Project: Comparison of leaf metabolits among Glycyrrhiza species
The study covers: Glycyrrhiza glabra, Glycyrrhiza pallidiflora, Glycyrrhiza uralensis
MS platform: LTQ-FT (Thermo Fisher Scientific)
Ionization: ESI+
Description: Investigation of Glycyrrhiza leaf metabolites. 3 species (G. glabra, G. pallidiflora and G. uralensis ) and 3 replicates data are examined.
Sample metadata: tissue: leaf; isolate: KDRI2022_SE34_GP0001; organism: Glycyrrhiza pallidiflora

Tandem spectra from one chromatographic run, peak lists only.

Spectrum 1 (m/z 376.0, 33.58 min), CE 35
Product m/z,rel_int (%)
308.0,100

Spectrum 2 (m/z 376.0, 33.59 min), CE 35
Product m/z,rel_int (%)
308.0,100

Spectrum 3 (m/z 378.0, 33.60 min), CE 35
Product m/z,rel_int (%)
310.0,100

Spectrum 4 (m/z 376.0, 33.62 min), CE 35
Product m/z,rel_int (%)
308.0,100

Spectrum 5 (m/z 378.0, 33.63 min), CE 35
Product m/z,rel_int (%)
310.0,100

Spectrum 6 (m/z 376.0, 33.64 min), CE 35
Product m/z,rel_int (%)
308.0,100

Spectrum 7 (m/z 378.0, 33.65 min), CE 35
Product m/z,rel_int (%)
310.0,100

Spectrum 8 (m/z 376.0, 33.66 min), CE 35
Product m/z,rel_int (%)
308.0,100

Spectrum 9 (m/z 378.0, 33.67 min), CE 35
Product m/z,rel_int (%)
310.0,100

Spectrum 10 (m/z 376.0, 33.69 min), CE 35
Product m/z,rel_int (%)
308.0,100

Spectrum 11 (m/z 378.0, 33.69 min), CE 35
Product m/z,rel_int (%)
310.0,100

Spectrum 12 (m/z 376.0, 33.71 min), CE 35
Product m/z,rel_int (%)
308.0,100

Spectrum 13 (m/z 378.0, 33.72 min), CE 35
Product m/z,rel_int (%)
310.0,100

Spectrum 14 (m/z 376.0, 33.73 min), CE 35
Product m/z,rel_int (%)
308.0,100

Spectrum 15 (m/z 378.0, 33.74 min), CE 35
Product m/z,rel_int (%)
310.0,100

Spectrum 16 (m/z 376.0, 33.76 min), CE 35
Product m/z,rel_int (%)
308.0,100

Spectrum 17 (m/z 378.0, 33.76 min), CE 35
Product m/z,rel_int (%)
310.0,100

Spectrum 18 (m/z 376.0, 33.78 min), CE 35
Product m/z,rel_int (%)
308.0,100

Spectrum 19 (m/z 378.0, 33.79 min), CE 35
Product m/z,rel_int (%)
310.0,100

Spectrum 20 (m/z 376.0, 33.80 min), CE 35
Product m/z,rel_int (%)
308.0,100

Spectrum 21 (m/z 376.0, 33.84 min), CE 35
Product m/z,rel_int (%)
308.0,100

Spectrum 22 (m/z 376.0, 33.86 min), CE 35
Product m/z,rel_int (%)
308.0,100

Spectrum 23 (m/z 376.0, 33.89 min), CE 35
Product m/z,rel_int (%)
307.9,100

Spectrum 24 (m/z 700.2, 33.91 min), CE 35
Product m/z,rel_int (%)
485.1,100
381.2,53
521.0,47
502.9,44
339.2,44
297.1,43
467.0,27
315.2,19
363.1,16
587.0,9

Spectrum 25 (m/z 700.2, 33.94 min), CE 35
Product m/z,rel_int (%)
485.1,100
381.2,59
521.0,45
297.2,43
339.1,41
502.9,38
467.1,31
315.1,20
363.2,16
423.1,8

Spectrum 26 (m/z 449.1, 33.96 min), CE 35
Product m/z,rel_int (%)
287.1,100

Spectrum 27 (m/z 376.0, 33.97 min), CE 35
Product m/z,rel_int (%)
307.9,100

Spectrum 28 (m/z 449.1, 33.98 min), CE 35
Product m/z,rel_int (%)
287.1,100

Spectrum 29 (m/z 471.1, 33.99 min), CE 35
Product m/z,rel_int (%)
309.0,100
185.1,27
361.8,3
443.1,2
389.7,1
453.3,1

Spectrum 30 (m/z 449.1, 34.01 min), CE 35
Product m/z,rel_int (%)
287.1,100

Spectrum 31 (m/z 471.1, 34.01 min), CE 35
Product m/z,rel_int (%)
309.0,100
185.1,29
443.2,2
361.5,2
362.2,2
453.1,1

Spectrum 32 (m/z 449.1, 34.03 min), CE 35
Product m/z,rel_int (%)
287.1,100

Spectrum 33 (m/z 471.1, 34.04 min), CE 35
Product m/z,rel_int (%)
309.1,100
185.0,25
443.3,3
361.4,2
453.2,2

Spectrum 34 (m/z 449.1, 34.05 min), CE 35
Product m/z,rel_int (%)
287.1,100

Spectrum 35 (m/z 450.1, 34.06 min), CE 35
Product m/z,rel_int (%)
288.1,100
287.2,51
432.2,4
384.2,1

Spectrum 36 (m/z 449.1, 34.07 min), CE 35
Product m/z,rel_int (%)
287.1,100

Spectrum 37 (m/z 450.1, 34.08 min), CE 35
Product m/z,rel_int (%)
288.1,100
287.1,42
432.1,2

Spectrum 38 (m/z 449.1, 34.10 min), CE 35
Product m/z,rel_int (%)
287.1,100

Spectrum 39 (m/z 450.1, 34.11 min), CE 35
Product m/z,rel_int (%)
288.1,100
287.1,40
432.1,3
330.2,1

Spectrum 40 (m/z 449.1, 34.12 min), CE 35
Product m/z,rel_int (%)
287.1,100

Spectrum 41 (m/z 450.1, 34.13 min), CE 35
Product m/z,rel_int (%)
288.2,100
287.2,46
432.2,3
330.1,2

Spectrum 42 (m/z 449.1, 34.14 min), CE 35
Product m/z,rel_int (%)
287.1,100

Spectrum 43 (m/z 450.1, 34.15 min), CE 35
Product m/z,rel_int (%)
288.1,100
287.2,43
432.1,4

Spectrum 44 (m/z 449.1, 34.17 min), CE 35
Product m/z,rel_int (%)
287.1,100
431.1,1

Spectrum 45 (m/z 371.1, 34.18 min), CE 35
Product m/z,rel_int (%)
327.2,100
285.3,5
271.1,2
309.1,2
227.1,1

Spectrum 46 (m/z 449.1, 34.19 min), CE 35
Product m/z,rel_int (%)
287.1,100

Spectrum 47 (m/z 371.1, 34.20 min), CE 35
Product m/z,rel_int (%)
327.2,100
285.2,5
309.2,2
271.2,2
227.1,1

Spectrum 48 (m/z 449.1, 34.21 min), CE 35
Product m/z,rel_int (%)
287.1,100
431.1,1

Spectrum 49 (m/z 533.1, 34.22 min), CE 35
Product m/z,rel_int (%)
285.1,100

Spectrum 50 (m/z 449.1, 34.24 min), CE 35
Product m/z,rel_int (%)
287.1,100
431.2,2

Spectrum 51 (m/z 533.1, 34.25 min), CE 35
Product m/z,rel_int (%)
285.1,100

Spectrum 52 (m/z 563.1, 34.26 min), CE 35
Product m/z,rel_int (%)
315.1,100

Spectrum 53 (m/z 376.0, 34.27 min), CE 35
Product m/z,rel_int (%)
308.0,100

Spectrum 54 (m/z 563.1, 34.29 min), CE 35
Product m/z,rel_int (%)
315.1,100

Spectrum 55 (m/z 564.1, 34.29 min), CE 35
Product m/z,rel_int (%)
316.1,100
315.1,58

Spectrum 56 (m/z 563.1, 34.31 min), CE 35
Product m/z,rel_int (%)
315.1,100

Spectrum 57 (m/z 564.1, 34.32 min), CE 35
Product m/z,rel_int (%)
316.1,100
315.2,59

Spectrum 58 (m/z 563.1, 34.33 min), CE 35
Product m/z,rel_int (%)
315.1,100

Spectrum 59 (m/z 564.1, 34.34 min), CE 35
Product m/z,rel_int (%)
316.1,100
315.2,57

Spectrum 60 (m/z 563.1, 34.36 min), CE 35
Product m/z,rel_int (%)
315.1,100

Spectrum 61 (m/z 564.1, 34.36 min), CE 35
Product m/z,rel_int (%)
316.1,100
315.1,63

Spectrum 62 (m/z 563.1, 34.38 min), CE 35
Product m/z,rel_int (%)
315.1,100

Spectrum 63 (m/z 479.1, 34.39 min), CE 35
Product m/z,rel_int (%)
317.1,100

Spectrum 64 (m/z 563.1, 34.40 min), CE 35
Product m/z,rel_int (%)
315.1,100

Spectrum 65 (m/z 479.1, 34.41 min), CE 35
Product m/z,rel_int (%)
317.1,100
461.2,1

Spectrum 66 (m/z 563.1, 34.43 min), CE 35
Product m/z,rel_int (%)
315.1,100

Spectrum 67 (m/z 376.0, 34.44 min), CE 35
Product m/z,rel_int (%)
308.0,100

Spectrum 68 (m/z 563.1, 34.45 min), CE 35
Product m/z,rel_int (%)
315.1,100

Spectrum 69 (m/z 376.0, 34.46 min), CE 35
Product m/z,rel_int (%)
308.0,100

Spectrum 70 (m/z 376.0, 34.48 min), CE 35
Product m/z,rel_int (%)
308.0,100

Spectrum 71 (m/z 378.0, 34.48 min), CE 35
Product m/z,rel_int (%)
310.0,100

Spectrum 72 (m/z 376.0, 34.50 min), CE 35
Product m/z,rel_int (%)
308.0,100

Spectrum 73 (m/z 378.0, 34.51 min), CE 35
Product m/z,rel_int (%)
310.0,100

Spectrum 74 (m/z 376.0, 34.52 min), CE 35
Product m/z,rel_int (%)
308.0,100

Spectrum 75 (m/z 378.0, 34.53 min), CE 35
Product m/z,rel_int (%)
310.0,100

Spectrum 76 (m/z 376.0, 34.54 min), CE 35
Product m/z,rel_int (%)
308.0,100

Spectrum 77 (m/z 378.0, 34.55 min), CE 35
Product m/z,rel_int (%)
310.0,100

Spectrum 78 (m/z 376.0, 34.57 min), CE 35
Product m/z,rel_int (%)
308.0,100

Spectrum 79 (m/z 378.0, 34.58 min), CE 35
Product m/z,rel_int (%)
310.0,100

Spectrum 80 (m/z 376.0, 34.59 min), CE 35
Product m/z,rel_int (%)
308.0,100

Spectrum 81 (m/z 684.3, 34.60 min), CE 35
Product m/z,rel_int (%)
401.0,100
418.8,66
265.1,63
666.2,53
648.6,40
522.3,29
205.1,25
667.2,23
383.3,22
597.6,20

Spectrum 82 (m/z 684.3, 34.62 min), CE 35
Product m/z,rel_int (%)
401.1,100
265.0,61
418.7,56
649.0,33
666.2,21
383.2,15
205.1,14
613.2,10
521.3,9
522.3,9

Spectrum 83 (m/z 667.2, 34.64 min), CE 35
Product m/z,rel_int (%)
605.2,100
635.3,75
649.3,63
418.3,57
510.2,42
648.6,37
417.3,32
400.4,24
513.3,20
631.3,19

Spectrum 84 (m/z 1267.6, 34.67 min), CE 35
Product m/z,rel_int (%)
1223.2,100
1105.3,32
1249.3,31
959.4,21
1221.1,21
673.5,12
1181.4,10
861.4,9
1213.7,9
930.2,9

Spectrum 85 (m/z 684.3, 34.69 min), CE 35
Product m/z,rel_int (%)
401.1,100
418.8,55
265.1,53
666.2,28
631.1,21
648.4,19
383.2,17
613.0,17
522.3,15
521.2,15

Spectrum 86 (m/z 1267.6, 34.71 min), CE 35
Product m/z,rel_int (%)
1223.4,100
1105.5,52
1249.3,52
959.4,23
1104.8,16
1072.6,16
842.7,14
1129.4,13
1222.5,13
941.3,11

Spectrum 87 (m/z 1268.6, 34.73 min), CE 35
Product m/z,rel_int (%)
1224.4,100
1106.3,92
1105.2,46
1250.2,43
960.2,32
1231.5,21
1121.1,21
1122.1,19
1020.2,19
429.4,17

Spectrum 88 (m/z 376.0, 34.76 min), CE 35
Product m/z,rel_int (%)
308.0,100

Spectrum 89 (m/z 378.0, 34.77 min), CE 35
Product m/z,rel_int (%)
310.0,100

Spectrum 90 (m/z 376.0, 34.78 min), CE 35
Product m/z,rel_int (%)
308.0,100

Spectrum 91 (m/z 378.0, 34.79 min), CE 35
Product m/z,rel_int (%)
310.0,100

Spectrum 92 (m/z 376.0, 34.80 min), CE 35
Product m/z,rel_int (%)
308.0,100

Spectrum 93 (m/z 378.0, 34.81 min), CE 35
Product m/z,rel_int (%)
310.0,100

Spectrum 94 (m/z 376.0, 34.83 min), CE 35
Product m/z,rel_int (%)
308.0,100

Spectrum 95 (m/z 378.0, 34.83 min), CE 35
Product m/z,rel_int (%)
310.0,100

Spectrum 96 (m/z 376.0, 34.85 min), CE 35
Product m/z,rel_int (%)
308.0,100

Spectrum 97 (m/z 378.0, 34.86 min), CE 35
Product m/z,rel_int (%)
310.0,100

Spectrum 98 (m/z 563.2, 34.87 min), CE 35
Product m/z,rel_int (%)
269.1,100
431.0,60

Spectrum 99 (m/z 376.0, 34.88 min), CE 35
Product m/z,rel_int (%)
308.0,100

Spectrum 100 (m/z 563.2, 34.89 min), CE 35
Product m/z,rel_int (%)
269.1,100
431.0,61
254.2,1

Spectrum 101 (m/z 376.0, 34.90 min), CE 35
Product m/z,rel_int (%)
308.0,100

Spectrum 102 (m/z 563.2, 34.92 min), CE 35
Product m/z,rel_int (%)
269.1,100
431.0,59
315.1,1

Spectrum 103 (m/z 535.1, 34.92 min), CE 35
Product m/z,rel_int (%)
287.1,100
517.1,4
329.1,3

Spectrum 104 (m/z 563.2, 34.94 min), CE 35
Product m/z,rel_int (%)
269.1,100
431.0,61
315.1,7

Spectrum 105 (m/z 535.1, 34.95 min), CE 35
Product m/z,rel_int (%)
287.1,100
517.1,4
329.1,3

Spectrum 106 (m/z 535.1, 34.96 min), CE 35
Product m/z,rel_int (%)
287.1,100
517.1,4
329.1,2

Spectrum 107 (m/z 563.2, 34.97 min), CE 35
Product m/z,rel_int (%)
269.1,100
431.0,58
315.1,47

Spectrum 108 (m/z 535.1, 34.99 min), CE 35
Product m/z,rel_int (%)
287.1,100
517.1,4
329.2,2

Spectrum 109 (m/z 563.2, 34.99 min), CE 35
Product m/z,rel_int (%)
315.1,100
269.1,63
431.0,42

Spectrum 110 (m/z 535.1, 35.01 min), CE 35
Product m/z,rel_int (%)
287.1,100
517.2,5
329.1,3
499.1,1

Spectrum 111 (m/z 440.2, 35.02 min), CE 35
Product m/z,rel_int (%)
294.9,100
258.9,53
276.9,18
163.0,14
243.1,12
241.1,12
273.0,10
217.0,10
145.0,7
225.2,7

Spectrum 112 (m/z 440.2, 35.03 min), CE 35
Product m/z,rel_int (%)
294.9,100
258.9,51
276.9,17
243.1,13
163.1,12
241.0,12
216.9,9
273.1,7
225.2,6
145.0,6

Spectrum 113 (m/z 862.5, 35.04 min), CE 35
Product m/z,rel_int (%)
818.4,100
844.4,55
817.8,20
843.8,20
614.3,16
386.2,13
700.4,13
776.3,13
447.3,12
701.4,11

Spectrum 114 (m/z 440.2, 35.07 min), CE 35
Product m/z,rel_int (%)
294.9,100
258.9,55
276.9,19
243.2,15
163.1,14
241.0,13
273.2,9
217.1,8
145.1,7
225.2,7

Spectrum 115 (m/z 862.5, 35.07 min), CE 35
Product m/z,rel_int (%)
818.3,100
844.3,58
614.3,35
700.3,23
385.0,23
386.3,15
830.4,12
826.5,12
613.3,11
416.2,10

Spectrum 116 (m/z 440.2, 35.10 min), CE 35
Product m/z,rel_int (%)
294.9,100
259.0,60
277.1,16
163.0,15
240.9,15
243.2,14
217.0,10
294.3,9
225.2,8
273.1,8

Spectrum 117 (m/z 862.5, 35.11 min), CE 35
Product m/z,rel_int (%)
818.3,100
844.2,50
614.4,33
700.4,17
596.4,17
776.4,14
386.3,13
385.2,13
830.2,13
387.7,10

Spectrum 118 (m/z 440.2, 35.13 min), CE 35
Product m/z,rel_int (%)
294.9,100
259.0,53
276.9,19
163.0,14
243.2,13
241.2,12
273.0,10
217.0,9
225.2,7
145.1,7
